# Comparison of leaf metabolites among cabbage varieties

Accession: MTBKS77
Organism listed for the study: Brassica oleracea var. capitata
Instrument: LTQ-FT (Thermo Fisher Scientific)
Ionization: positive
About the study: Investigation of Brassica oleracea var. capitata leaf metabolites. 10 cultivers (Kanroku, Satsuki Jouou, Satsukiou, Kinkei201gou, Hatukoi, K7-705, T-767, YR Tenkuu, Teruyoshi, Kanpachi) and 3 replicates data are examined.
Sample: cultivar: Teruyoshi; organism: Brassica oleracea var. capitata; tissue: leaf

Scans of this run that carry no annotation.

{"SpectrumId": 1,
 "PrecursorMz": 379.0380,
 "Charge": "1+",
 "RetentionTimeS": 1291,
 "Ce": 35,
 "mz": [310.0087, 310.9762],
 "intensity": [329, 999]}

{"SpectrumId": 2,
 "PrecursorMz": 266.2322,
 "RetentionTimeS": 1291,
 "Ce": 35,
 "mz": [138.1030, 166.1220, 167.1180, 174.0210, 194.9915, 202.0266, 221.1495, 223.0757, 225.0275, 225.9300, 238.0039, 239.1271, 247.9119, 249.2000, 250.1541, 251.0530],
 "intensity": [59, 119, 46, 64, 34, 681, 39, 49, 23, 21, 999, 32, 31, 161, 147, 475]}

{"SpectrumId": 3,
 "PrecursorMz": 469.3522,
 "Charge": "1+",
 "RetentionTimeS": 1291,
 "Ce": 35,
 "mz": [308.0877, 309.0620, 310.0477, 339.9725, 405.2039, 451.0567, 460.4269],
 "intensity": [79, 219, 999, 66, 23, 36, 22]}

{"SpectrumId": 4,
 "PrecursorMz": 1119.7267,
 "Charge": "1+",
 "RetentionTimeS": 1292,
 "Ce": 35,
 "mz": [458.1772, 558.3121, 724.1564, 727.0186, 781.2186, 972.8206, 991.7775, 1058.1422],
 "intensity": [659, 999, 857, 859, 951, 264, 369, 698]}

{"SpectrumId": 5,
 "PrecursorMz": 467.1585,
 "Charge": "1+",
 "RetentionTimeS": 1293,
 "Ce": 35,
 "mz": [179.1046, 308.0803],
 "intensity": [30, 999]}

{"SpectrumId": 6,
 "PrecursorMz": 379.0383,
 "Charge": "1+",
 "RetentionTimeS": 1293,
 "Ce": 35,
 "mz": [309.9811, 310.9851],
 "intensity": [333, 999]}

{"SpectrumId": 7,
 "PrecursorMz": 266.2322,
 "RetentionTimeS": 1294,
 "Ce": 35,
 "mz": [137.9993, 166.2171, 167.1224, 174.1052, 201.9501, 203.1010, 210.0889, 222.9931, 225.2683, 238.0266, 242.7707, 248.2687, 249.2420, 250.2638, 251.0336],
 "intensity": [45, 137, 91, 110, 746, 61, 24, 68, 28, 999, 26, 71, 142, 97, 290]}

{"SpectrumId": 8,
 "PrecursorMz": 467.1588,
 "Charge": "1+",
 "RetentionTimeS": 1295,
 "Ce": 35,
 "mz": [179.1376, 308.0659],
 "intensity": [30, 999]}

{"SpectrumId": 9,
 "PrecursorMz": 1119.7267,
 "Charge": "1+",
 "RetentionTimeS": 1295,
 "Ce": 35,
 "mz": [627.5967, 683.4948, 707.2687, 730.8916, 795.2995, 1073.7831, 1075.4021, 1089.8228, 1093.1346],
 "intensity": [438, 993, 417, 999, 615, 594, 774, 778, 666]}

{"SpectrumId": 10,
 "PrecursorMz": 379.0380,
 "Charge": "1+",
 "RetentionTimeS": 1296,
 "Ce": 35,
 "mz": [310.0064, 310.9822],
 "intensity": [282, 999]}

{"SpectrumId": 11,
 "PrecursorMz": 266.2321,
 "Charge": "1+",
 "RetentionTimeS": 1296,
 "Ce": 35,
 "mz": [138.0781, 166.1069, 167.1350, 173.9741, 202.0131, 222.0842, 224.7636, 238.0641, 248.0433, 249.0802, 250.1445, 251.0616],
 "intensity": [48, 96, 27, 43, 522, 40, 32, 999, 34, 228, 65, 327]}

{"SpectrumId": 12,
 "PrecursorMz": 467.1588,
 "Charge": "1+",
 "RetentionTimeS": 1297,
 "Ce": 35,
 "mz": [179.1482, 308.0563],
 "intensity": [28, 999]}
